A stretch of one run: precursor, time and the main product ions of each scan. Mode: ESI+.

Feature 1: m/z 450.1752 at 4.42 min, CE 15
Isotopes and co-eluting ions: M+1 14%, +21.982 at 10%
-----
137.061(150)
194.956(132)
203.070(999)
204.074(146)
211.045(160)
274.142(758)
275.126(143)
275.148(319)
407.093(105)
407.104(109)
-----

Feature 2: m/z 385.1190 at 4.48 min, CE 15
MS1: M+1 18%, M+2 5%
-----
129.070(644)
139.007(628)
146.062(564)
168.969(483)
192.909(548)
209.139(725)
279.828(644)
287.851(628)
310.792(999)
329.802(516)
-----

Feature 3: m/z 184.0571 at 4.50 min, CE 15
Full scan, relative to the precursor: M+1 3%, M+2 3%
-----
104.963(210)
112.989(243)
115.053(197)
139.961(999)
140.061(247)
142.008(270)
171.107(382)
-----

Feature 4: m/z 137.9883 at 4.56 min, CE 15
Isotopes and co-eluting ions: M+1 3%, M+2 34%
-----
115.052(999)
123.308(999)
-----

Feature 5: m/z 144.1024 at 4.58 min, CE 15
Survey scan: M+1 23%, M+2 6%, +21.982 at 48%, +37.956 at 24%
-----
102.045(423)
104.090(745)
105.072(576)
109.921(779)
112.032(372)
114.875(423)
128.066(339)
134.889(423)
134.938(440)
144.103(999)
-----

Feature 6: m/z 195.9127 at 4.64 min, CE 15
-----
105.961(884)
113.964(943)
115.965(721)
118.923(721)
135.078(555)
138.071(555)
152.064(999)
153.068(827)
156.095(576)
171.068(916)
-----

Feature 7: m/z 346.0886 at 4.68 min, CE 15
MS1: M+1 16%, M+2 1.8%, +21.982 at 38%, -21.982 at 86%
-----
122.108(630)
129.982(803)
141.970(695)
159.058(803)
177.991(736)
197.996(608)
209.873(739)
211.871(739)
237.123(803)
295.855(999)
-----

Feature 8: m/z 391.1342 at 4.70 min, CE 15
-----
104.991(737)
148.074(440)
155.037(560)
177.995(814)
202.993(550)
243.057(451)
265.001(484)
279.947(517)
373.121(550)
391.134(999)
-----

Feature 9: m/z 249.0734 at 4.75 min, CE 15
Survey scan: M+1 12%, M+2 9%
-----
128.062(149)
132.904(524)
133.913(81)
149.907(999)
150.914(204)
151.923(100)
162.038(86)
167.919(361)
172.923(80)
190.935(175)
-----

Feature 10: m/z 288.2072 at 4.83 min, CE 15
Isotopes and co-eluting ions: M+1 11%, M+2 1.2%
-----
112.996(608)
143.091(522)
145.106(811)
149.905(623)
178.058(565)
209.875(724)
212.869(840)
219.049(999)
220.935(580)
228.894(578)
-----

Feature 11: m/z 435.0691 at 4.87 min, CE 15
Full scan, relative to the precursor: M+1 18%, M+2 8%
-----
205.022(105)
226.023(206)
297.076(111)
311.838(93)
317.101(157)
331.116(118)
339.081(108)
353.097(999)
354.096(307)
355.109(237)
-----

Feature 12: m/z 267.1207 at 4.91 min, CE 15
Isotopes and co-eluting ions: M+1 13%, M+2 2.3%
-----
128.060(450)
131.088(485)
132.904(450)
141.001(578)
153.018(612)
168.087(376)
168.930(688)
175.111(431)
180.921(459)
267.121(999)
-----

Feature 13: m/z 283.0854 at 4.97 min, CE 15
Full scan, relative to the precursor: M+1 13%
-----
130.049(214)
131.050(325)
131.089(158)
134.096(279)
165.026(167)
209.873(999)
227.889(181)
236.175(153)
240.179(214)
248.111(190)
-----

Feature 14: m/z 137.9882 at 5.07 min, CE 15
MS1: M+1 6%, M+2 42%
-----
101.203(999)
112.910(799)
125.976(633)
-----

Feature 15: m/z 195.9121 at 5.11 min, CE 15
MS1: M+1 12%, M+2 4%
-----
105.002(422)
110.061(377)
116.020(999)
116.059(533)
122.059(414)
124.007(422)
138.069(710)
143.076(400)
154.970(755)
161.954(777)
-----

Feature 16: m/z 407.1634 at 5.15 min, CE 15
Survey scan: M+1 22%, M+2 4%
-----
131.050(386)
218.004(161)
219.005(137)
233.027(999)
233.112(205)
233.118(202)
235.024(166)
237.172(145)
322.069(225)
396.789(139)
-----

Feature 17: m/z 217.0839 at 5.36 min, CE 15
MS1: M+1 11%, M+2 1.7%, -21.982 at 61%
-----
107.084(488)
108.034(452)
118.922(914)
119.058(415)
134.987(434)
136.931(999)
152.064(415)
159.116(509)
177.880(377)
193.018(433)
-----

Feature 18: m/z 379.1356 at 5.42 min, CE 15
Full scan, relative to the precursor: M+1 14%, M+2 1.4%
-----
191.034(693)
203.075(836)
236.069(652)
249.097(510)
249.114(591)
266.018(877)
270.900(999)
320.976(836)
355.078(530)
362.023(999)
-----

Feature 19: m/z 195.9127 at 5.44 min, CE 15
-----
112.968(739)
116.955(315)
133.076(329)
138.965(534)
148.122(329)
150.960(520)
154.064(283)
168.091(329)
180.103(999)
192.962(287)
-----

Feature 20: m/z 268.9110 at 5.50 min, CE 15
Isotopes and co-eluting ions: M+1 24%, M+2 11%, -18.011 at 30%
-----
129.068(472)
129.073(799)
132.907(548)
143.086(636)
147.936(545)
148.925(708)
164.925(726)
166.933(890)
192.093(999)
241.838(581)
-----

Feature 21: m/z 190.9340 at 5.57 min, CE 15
-----
119.063(404)
131.082(404)
135.044(999)
143.025(744)
178.079(404)
186.983(489)
-----

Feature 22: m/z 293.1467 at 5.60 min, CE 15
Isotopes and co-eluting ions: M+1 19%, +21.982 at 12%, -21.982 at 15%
-----
108.048(856)
114.986(979)
147.018(999)
149.907(979)
175.962(979)
180.890(958)
195.814(897)
204.016(938)
207.074(877)
259.067(979)
-----

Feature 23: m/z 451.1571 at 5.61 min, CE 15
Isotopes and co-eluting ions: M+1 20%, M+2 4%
-----
123.044(167)
275.124(539)
275.158(147)
275.164(135)
276.159(999)
277.136(122)
277.159(124)
277.176(187)
279.155(163)
371.144(129)
-----

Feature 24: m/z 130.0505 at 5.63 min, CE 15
-----
115.055(999)
-----

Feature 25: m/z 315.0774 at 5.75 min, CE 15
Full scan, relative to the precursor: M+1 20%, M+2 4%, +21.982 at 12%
-----
103.056(34)
130.065(999)
130.150(36)
137.059(33)
160.999(55)
174.062(41)
186.020(187)
205.092(42)
248.092(63)
256.997(40)
-----

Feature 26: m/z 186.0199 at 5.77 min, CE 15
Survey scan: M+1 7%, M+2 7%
-----
116.047(500)
117.070(740)
119.048(666)
128.060(611)
131.049(759)
133.972(999)
134.941(351)
147.000(389)
151.039(351)
157.103(296)
-----

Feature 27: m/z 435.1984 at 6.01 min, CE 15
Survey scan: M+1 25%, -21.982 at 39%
-----
109.981(531)
141.004(520)
173.060(520)
182.082(635)
193.033(718)
258.147(999)
259.129(590)
376.172(531)
431.227(708)
435.196(989)
-----

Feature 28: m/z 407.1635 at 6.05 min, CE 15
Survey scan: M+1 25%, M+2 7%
-----
108.090(346)
136.988(308)
152.927(285)
157.088(503)
195.108(323)
218.040(360)
235.128(604)
235.167(999)
267.986(398)
351.206(556)
-----

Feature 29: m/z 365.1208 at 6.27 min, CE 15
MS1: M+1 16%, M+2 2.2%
-----
107.086(726)
117.069(675)
132.880(793)
169.101(952)
175.116(740)
187.111(873)
198.000(913)
225.165(999)
253.192(697)
329.210(966)
-----

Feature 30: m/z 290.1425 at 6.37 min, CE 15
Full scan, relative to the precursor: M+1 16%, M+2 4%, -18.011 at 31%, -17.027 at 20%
-----
115.055(999)
116.059(153)
143.049(390)
159.044(59)
159.049(31)
171.044(245)
171.120(33)
173.060(55)
201.055(734)
202.057(98)
-----

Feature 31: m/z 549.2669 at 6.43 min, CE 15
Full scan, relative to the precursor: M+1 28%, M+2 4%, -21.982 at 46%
-----
254.846(250)
296.130(112)
372.217(244)
373.235(999)
374.239(264)
375.182(214)
375.248(115)
377.228(119)
377.266(102)
549.265(510)
-----

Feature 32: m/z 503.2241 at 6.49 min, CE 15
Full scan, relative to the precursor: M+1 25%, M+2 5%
-----
169.068(677)
175.039(665)
227.068(625)
327.160(684)
327.195(489)
329.135(999)
331.114(559)
346.212(477)
485.254(719)
486.257(479)
-----

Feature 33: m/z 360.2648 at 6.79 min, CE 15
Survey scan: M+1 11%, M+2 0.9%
-----
115.057(375)
119.082(241)
141.072(999)
142.075(484)
149.135(229)
169.065(902)
171.084(224)
199.076(279)
227.070(749)
237.118(283)
-----

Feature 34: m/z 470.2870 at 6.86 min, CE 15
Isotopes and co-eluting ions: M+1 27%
-----
121.980(44)
210.967(49)
236.106(62)
293.171(51)
296.167(38)
355.134(42)
355.194(48)
362.195(87)
397.267(40)
470.287(999)
-----

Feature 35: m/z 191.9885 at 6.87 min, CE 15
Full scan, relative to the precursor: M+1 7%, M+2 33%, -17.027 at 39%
-----
113.964(437)
115.054(843)
133.065(999)
133.101(717)
145.001(718)
148.114(968)
161.062(593)
178.077(468)
179.079(437)
190.079(437)
-----

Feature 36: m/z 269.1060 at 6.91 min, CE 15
-----
102.094(222)
131.052(198)
139.042(307)
150.994(222)
153.054(296)
154.061(213)
179.066(267)
181.054(207)
209.119(999)
211.091(222)
-----

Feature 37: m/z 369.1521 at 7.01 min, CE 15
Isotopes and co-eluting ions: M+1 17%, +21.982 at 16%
-----
159.120(922)
167.085(599)
171.080(784)
185.135(999)
193.119(538)
209.117(768)
211.116(777)
221.083(768)
233.758(845)
289.113(692)
-----

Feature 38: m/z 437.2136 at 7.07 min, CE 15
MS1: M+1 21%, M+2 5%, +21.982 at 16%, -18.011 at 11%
-----
124.994(737)
159.085(673)
185.135(912)
251.174(695)
263.193(652)
265.138(652)
265.179(999)
351.656(652)
368.030(847)
426.191(803)
-----

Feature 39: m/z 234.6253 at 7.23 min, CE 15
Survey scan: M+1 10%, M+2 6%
-----
128.897(421)
136.083(999)
161.024(494)
167.037(402)
167.071(474)
170.092(402)
179.231(639)
193.237(391)
206.083(474)
212.943(525)
-----

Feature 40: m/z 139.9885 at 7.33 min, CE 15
-----
125.976(999)
-----

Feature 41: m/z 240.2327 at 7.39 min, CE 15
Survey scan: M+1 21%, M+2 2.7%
-----
105.072(878)
115.054(787)
123.071(726)
131.029(787)
144.088(575)
158.009(666)
197.096(908)
199.112(696)
201.114(787)
226.255(999)
-----

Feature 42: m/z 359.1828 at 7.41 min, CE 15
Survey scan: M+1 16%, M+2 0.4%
-----
108.976(387)
143.035(435)
143.046(418)
156.094(580)
185.058(596)
199.076(644)
203.183(628)
245.127(999)
319.121(628)
340.215(596)
-----

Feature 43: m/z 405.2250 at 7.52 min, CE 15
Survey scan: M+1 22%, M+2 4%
-----
183.082(179)
208.233(85)
238.929(82)
265.067(68)
289.179(102)
305.143(74)
305.179(74)
321.786(128)
387.212(235)
405.224(999)
-----

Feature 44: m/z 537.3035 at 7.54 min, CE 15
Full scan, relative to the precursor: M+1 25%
-----
354.880(92)
362.234(69)
435.203(165)
454.261(238)
479.296(85)
519.279(107)
519.297(158)
519.307(77)
520.297(204)
537.303(999)
-----

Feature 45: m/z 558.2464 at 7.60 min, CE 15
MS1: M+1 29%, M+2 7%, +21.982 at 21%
-----
142.940(733)
322.873(712)
391.038(672)
436.112(631)
438.290(631)
439.302(999)
453.250(611)
473.044(936)
490.972(651)
519.229(753)
-----

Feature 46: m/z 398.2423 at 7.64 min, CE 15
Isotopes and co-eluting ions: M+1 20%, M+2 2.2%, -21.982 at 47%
-----
398.242(999)
-----

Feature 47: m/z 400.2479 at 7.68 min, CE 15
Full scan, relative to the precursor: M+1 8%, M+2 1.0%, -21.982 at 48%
-----
151.043(274)
214.136(310)
244.893(310)
256.968(310)
281.098(429)
289.132(274)
329.141(500)
364.823(310)
400.243(999)
400.252(474)
-----

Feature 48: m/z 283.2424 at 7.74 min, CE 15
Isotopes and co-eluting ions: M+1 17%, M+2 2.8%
-----
105.071(642)
106.069(612)
113.965(376)
118.078(404)
134.092(592)
134.100(547)
157.103(880)
159.080(999)
169.089(523)
215.165(547)
-----

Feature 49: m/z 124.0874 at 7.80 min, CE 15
-----
124.088(999)
-----

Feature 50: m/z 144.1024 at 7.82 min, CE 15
-----
102.953(999)
144.102(881)
-----

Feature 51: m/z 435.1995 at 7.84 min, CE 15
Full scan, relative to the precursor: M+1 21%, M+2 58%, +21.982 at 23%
-----
117.115(698)
173.061(552)
259.166(516)
261.151(999)
271.156(580)
309.923(537)
310.663(548)
361.723(505)
377.259(709)
414.667(967)
-----

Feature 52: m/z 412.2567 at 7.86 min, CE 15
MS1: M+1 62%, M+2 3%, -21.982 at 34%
-----
149.151(745)
154.029(472)
312.013(545)
320.243(999)
324.099(436)
328.089(708)
333.145(454)
352.189(454)
371.166(454)
373.232(472)
-----

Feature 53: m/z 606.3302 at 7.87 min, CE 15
-----
147.116(174)
171.114(219)
173.132(222)
177.126(162)
227.182(202)
255.213(999)
256.212(291)
412.289(142)
449.255(210)
467.668(186)
-----

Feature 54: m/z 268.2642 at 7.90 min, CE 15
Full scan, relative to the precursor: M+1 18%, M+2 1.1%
-----
111.007(59)
212.960(68)
239.286(52)
241.077(58)
248.052(57)
255.823(52)
258.933(54)
260.030(68)
262.752(64)
268.264(999)
-----

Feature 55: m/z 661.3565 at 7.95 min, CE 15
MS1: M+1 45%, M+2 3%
-----
117.030(565)
304.863(565)
322.835(811)
394.829(792)
474.708(622)
485.308(547)
576.076(811)
593.377(698)
633.318(641)
658.395(999)
-----

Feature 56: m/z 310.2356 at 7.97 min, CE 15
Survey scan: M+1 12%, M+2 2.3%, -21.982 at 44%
-----
119.055(639)
126.884(639)
132.832(704)
177.010(688)
177.957(671)
194.126(999)
199.103(720)
202.952(655)
221.982(753)
307.043(671)
-----

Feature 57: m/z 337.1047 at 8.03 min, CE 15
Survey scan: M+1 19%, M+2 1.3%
-----
111.082(317)
135.006(325)
206.896(343)
210.195(773)
232.805(294)
263.958(587)
281.174(340)
321.166(317)
333.110(487)
337.102(999)
-----

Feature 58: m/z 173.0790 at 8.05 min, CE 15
-----
129.914(562)
145.088(968)
156.045(999)
158.097(718)
-----

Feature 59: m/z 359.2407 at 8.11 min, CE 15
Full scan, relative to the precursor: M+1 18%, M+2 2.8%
-----
156.955(7)
183.173(7)
240.074(6)
249.933(7)
297.003(6)
303.870(5)
324.148(7)
359.240(999)
-----

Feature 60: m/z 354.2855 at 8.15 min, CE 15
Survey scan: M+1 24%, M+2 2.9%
-----
123.114(777)
126.057(416)
131.088(444)
140.067(999)
210.187(555)
212.041(666)
264.125(638)
293.129(638)
316.195(611)
327.115(555)
-----

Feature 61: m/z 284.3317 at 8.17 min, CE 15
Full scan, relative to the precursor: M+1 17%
-----
110.134(109)
110.148(115)
165.059(147)
179.028(115)
209.950(177)
211.939(124)
235.065(124)
235.179(118)
250.995(250)
284.331(999)
-----

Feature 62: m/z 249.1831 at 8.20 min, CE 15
-----
117.068(460)
121.031(333)
149.021(999)
163.941(444)
180.026(377)
192.995(355)
211.123(599)
219.088(777)
225.126(333)
233.096(422)
-----

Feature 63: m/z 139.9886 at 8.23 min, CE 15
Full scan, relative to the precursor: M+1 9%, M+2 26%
-----
100.958(512)
102.956(999)
104.933(487)
115.135(325)
118.120(398)
121.849(512)
123.064(375)
128.062(362)
128.914(325)
136.007(537)
-----

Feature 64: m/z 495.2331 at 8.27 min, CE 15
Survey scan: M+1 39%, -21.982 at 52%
-----
128.954(488)
184.072(449)
270.860(550)
297.800(999)
304.961(754)
360.853(652)
364.821(469)
371.167(693)
379.809(530)
449.214(591)
-----

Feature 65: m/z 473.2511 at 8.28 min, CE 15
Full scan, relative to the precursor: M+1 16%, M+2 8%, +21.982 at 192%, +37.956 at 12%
-----
106.963(586)
183.050(861)
256.075(999)
258.146(723)
281.219(586)
349.169(655)
359.192(723)
394.772(620)
398.978(895)
414.055(655)
-----

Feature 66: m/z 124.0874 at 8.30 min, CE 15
-----
105.917(583)
108.871(416)
110.138(999)
110.977(416)
119.112(527)
122.095(416)
124.088(583)
-----

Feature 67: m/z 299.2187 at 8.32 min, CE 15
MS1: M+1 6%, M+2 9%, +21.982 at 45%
-----
131.037(487)
156.892(487)
192.065(999)
198.189(610)
222.905(461)
242.004(512)
254.192(666)
258.821(666)
280.190(871)
289.150(871)
-----

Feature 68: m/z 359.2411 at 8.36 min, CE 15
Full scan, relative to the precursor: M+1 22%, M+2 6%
-----
161.830(136)
186.155(146)
218.976(163)
223.095(183)
224.792(160)
227.922(170)
275.817(136)
292.757(187)
353.392(200)
359.244(999)
-----

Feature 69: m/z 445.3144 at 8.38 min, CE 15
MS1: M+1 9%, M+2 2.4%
-----
115.962(160)
182.967(87)
184.890(171)
210.938(105)
271.779(74)
309.263(131)
335.081(71)
383.140(100)
387.184(76)
445.312(999)
-----

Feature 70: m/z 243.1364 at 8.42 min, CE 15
-----
105.047(369)
107.059(890)
124.892(608)
136.992(413)
171.054(413)
184.089(999)
215.088(326)
228.094(413)
-----

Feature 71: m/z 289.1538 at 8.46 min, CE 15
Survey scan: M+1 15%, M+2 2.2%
-----
122.022(640)
142.182(659)
151.122(563)
153.068(589)
229.108(999)
231.080(819)
247.032(922)
250.036(999)
260.193(666)
261.325(666)
-----

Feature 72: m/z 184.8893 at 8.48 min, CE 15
-----
132.072(527)
154.081(999)
156.099(609)
171.094(658)
-----

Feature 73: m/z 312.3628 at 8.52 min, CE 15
-----
107.060(530)
117.061(673)
122.062(469)
156.046(489)
157.101(612)
172.089(469)
226.105(877)
268.262(591)
292.094(999)
312.365(775)
-----

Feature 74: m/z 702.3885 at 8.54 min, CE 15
-----
226.951(999)
340.161(632)
399.745(967)
455.650(829)
456.889(573)
553.858(928)
570.670(849)
603.627(928)
656.655(632)
667.364(928)
-----

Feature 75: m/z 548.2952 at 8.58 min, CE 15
-----
162.068(92)
297.948(79)
421.518(97)
444.308(83)
449.898(127)
469.746(86)
508.919(77)
545.148(89)
548.292(999)
548.302(356)
-----

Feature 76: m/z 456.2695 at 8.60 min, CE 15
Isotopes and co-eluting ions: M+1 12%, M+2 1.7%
-----
111.115(485)
182.893(500)
184.891(661)
256.847(397)
275.864(455)
286.847(514)
326.895(426)
357.777(588)
433.393(411)
445.329(999)
-----

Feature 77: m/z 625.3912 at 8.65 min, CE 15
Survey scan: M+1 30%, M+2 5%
-----
226.955(158)
352.900(132)
375.202(151)
407.199(158)
458.376(147)
531.911(246)
558.872(136)
566.378(309)
568.884(136)
625.398(999)
-----

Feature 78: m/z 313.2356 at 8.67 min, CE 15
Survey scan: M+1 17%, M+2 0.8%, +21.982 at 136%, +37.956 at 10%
-----
105.070(222)
119.001(166)
149.024(569)
150.022(166)
177.015(222)
178.964(166)
219.985(160)
224.127(146)
227.133(146)
313.237(999)
-----

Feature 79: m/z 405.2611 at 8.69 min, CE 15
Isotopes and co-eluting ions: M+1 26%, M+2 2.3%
-----
120.079(74)
137.093(92)
154.131(78)
188.216(101)
201.821(83)
290.344(96)
326.676(77)
360.386(84)
381.067(89)
405.261(999)
-----

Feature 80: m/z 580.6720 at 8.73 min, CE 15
-----
184.890(648)
185.887(345)
199.087(282)
301.134(292)
301.142(503)
302.140(293)
302.146(999)
320.865(351)
485.267(703)
580.671(523)
-----

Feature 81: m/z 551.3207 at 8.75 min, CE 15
-----
166.977(183)
170.101(215)
187.115(202)
400.323(202)
419.341(354)
482.905(228)
514.064(215)
531.237(190)
540.262(278)
551.321(999)
-----

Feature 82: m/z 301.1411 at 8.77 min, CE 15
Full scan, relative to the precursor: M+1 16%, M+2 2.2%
-----
125.012(701)
163.875(407)
175.813(427)
188.940(417)
224.996(457)
247.235(498)
260.046(559)
261.195(721)
274.031(508)
301.143(999)
-----

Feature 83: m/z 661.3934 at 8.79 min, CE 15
-----
206.185(15)
252.878(25)
364.756(18)
420.788(19)
432.529(15)
539.201(17)
595.329(16)
618.735(18)
640.350(16)
661.394(999)
-----

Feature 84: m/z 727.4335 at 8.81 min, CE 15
-----
184.887(95)
318.214(90)
382.797(88)
432.422(93)
461.678(81)
487.968(112)
498.331(81)
529.285(144)
556.718(88)
727.432(999)
-----

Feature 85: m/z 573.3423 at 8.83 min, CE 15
-----
173.170(51)
184.888(44)
308.695(38)
319.229(37)
432.186(41)
478.122(38)
491.439(46)
530.558(38)
535.083(37)
573.342(999)
-----

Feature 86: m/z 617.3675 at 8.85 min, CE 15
-----
128.956(132)
184.889(227)
316.196(157)
324.946(152)
389.314(144)
461.501(255)
529.149(185)
536.089(255)
595.019(165)
617.368(999)
-----

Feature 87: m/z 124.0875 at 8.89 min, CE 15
-----
124.087(999)
-----

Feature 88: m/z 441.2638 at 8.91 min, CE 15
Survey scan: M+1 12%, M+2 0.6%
-----
187.039(98)
239.257(183)
255.940(152)
281.143(117)
318.869(102)
321.148(108)
352.891(100)
388.126(98)
422.061(104)
441.263(999)
-----

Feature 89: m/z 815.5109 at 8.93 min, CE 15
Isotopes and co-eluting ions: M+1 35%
-----
262.903(11)
272.697(8)
321.715(8)
387.807(8)
489.807(9)
490.098(12)
600.223(8)
614.700(8)
729.405(10)
815.513(999)
-----

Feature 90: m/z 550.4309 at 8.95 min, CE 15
-----
185.890(700)
215.091(999)
285.752(610)
382.305(584)
418.335(772)
426.020(506)
446.770(545)
488.563(454)
515.075(467)
533.466(441)
-----

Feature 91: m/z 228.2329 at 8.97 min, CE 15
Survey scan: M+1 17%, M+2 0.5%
-----
129.838(281)
134.132(247)
148.813(288)
160.930(288)
163.990(308)
166.809(341)
182.135(228)
213.064(248)
217.014(234)
228.232(999)
-----

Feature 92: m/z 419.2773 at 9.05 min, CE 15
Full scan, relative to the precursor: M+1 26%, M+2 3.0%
-----
143.988(23)
164.091(27)
250.110(36)
296.204(24)
352.825(24)
360.195(25)
369.900(22)
383.765(22)
411.287(25)
419.277(999)
-----

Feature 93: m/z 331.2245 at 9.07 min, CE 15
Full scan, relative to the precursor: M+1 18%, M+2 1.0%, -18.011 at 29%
-----
117.016(290)
124.990(548)
132.080(290)
133.102(257)
178.998(269)
224.081(795)
267.818(236)
291.160(333)
295.232(311)
331.224(999)
-----

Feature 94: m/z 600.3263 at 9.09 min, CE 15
-----
131.087(635)
185.887(643)
222.915(561)
244.888(766)
279.100(710)
347.790(542)
368.178(598)
493.537(635)
600.321(604)
600.330(999)
-----

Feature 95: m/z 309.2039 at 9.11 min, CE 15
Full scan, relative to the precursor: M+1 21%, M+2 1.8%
-----
165.800(662)
177.942(803)
180.094(606)
185.826(648)
251.153(860)
259.973(832)
260.315(733)
277.083(634)
293.740(691)
309.205(999)
-----

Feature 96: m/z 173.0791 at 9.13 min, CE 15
-----
106.067(463)
119.100(658)
132.067(463)
134.074(779)
136.085(463)
140.998(682)
144.081(999)
146.089(926)
156.081(585)
157.089(366)
-----

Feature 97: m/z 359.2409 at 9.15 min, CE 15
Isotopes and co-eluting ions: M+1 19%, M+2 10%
-----
176.142(79)
184.889(136)
217.093(108)
224.027(100)
294.036(95)
322.869(79)
343.848(83)
351.875(120)
359.237(999)
359.246(663)
-----

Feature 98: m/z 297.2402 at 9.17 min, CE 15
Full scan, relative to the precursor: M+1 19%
-----
102.113(190)
119.106(272)
125.158(194)
155.801(190)
229.863(209)
243.967(190)
253.271(190)
279.934(209)
281.765(272)
297.238(999)
-----

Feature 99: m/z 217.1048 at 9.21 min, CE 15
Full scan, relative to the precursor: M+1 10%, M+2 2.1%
-----
109.077(377)
121.088(283)
128.063(999)
129.069(641)
136.095(377)
159.066(603)
178.117(395)
203.134(527)
204.079(584)
-----

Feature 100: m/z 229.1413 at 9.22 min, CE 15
-----
107.062(771)
109.076(913)
119.062(714)
120.080(599)
124.089(860)
132.068(714)
132.082(999)
159.093(828)
202.125(742)
213.099(913)
-----

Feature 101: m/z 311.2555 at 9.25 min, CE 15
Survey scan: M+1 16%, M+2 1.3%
-----
105.937(512)
155.956(500)
179.042(637)
188.834(512)
199.024(561)
223.266(612)
292.218(699)
296.787(575)
309.746(762)
311.254(999)
-----

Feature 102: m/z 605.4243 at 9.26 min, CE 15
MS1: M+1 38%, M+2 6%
-----
244.839(80)
275.200(87)
361.187(87)
383.884(93)
417.879(99)
462.776(161)
490.921(80)
502.435(217)
562.872(167)
605.423(999)
-----

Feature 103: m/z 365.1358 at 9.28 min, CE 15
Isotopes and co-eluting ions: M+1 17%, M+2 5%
-----
119.087(627)
154.066(607)
161.100(999)
165.904(627)
195.125(372)
215.027(352)
223.911(372)
225.009(372)
287.202(411)
305.136(372)
-----

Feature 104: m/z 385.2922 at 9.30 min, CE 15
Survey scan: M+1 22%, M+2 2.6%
-----
163.077(10)
169.936(9)
184.889(31)
203.166(12)
227.751(12)
249.218(10)
281.774(9)
301.756(9)
310.172(12)
385.293(999)
-----

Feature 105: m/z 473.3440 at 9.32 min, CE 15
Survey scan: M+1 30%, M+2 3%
-----
125.073(131)
185.894(119)
186.885(131)
200.864(208)
264.893(98)
415.311(136)
422.396(390)
431.884(144)
459.362(131)
473.345(999)
-----

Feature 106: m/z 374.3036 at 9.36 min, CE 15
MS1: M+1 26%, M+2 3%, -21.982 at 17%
-----
100.040(492)
105.936(492)
129.897(536)
138.051(999)
222.909(941)
266.999(883)
302.112(492)
332.140(391)
333.149(434)
333.180(348)
-----

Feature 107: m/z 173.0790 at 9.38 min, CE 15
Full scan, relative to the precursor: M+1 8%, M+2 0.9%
-----
118.851(666)
129.933(666)
132.059(733)
132.091(755)
134.030(799)
140.999(840)
142.093(644)
144.078(932)
145.079(866)
157.124(999)
-----

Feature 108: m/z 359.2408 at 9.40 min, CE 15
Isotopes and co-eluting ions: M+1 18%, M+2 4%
-----
104.953(118)
149.020(45)
171.090(59)
181.044(61)
256.132(45)
259.116(59)
280.226(73)
343.839(149)
357.044(57)
359.240(999)
-----

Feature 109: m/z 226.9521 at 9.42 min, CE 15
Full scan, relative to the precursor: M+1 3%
-----
107.084(398)
134.098(999)
145.077(661)
148.088(630)
157.063(275)
169.074(615)
184.878(261)
189.115(676)
193.987(323)
201.069(230)
-----

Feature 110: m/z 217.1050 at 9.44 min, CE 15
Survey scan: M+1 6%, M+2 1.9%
-----
104.102(537)
105.972(759)
123.139(999)
142.066(684)
143.075(684)
155.043(537)
157.041(555)
160.085(759)
162.854(888)
217.107(668)
-----

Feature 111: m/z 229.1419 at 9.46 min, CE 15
-----
131.059(647)
150.065(366)
170.074(324)
173.105(310)
174.103(999)
189.151(366)
202.044(324)
213.115(310)
214.848(408)
229.142(859)
-----

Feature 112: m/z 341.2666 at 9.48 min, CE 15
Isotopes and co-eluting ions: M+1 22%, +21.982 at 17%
-----
108.059(687)
110.074(624)
143.076(718)
148.927(999)
224.032(561)
267.108(468)
300.228(562)
309.140(593)
-----

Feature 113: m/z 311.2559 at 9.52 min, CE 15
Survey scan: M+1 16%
-----
144.008(82)
145.008(88)
146.095(90)
147.814(105)
154.081(82)
201.763(84)
235.120(80)
265.163(80)
278.741(101)
311.256(999)
-----

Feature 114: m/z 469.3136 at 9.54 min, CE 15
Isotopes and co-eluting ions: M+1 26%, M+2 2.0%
-----
111.093(159)
161.019(307)
198.870(170)
200.952(159)
251.068(192)
268.855(148)
269.014(159)
316.853(203)
431.341(154)
469.315(999)
-----

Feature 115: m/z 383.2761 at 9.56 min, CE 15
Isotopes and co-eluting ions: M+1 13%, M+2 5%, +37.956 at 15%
-----
111.042(246)
144.078(351)
161.134(323)
182.895(999)
213.110(277)
318.792(246)
332.997(292)
367.247(246)
367.278(307)
368.830(353)
-----

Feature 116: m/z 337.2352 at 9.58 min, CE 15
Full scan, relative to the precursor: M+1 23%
-----
103.056(400)
119.041(259)
154.831(533)
164.101(348)
207.854(244)
231.184(414)
302.692(303)
305.943(318)
308.259(311)
337.239(999)
-----

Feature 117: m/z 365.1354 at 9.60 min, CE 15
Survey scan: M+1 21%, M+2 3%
-----
173.032(594)
197.956(648)
222.908(999)
231.098(513)
233.048(648)
233.108(891)
243.047(567)
260.162(756)
324.984(513)
365.132(864)
-----

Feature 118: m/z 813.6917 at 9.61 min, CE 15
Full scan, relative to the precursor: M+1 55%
-----
128.957(76)
219.204(59)
257.004(44)
470.525(40)
473.840(51)
519.361(66)
573.493(50)
575.325(49)
648.430(63)
813.693(999)
-----

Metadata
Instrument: Waters SYNAPT G2-S
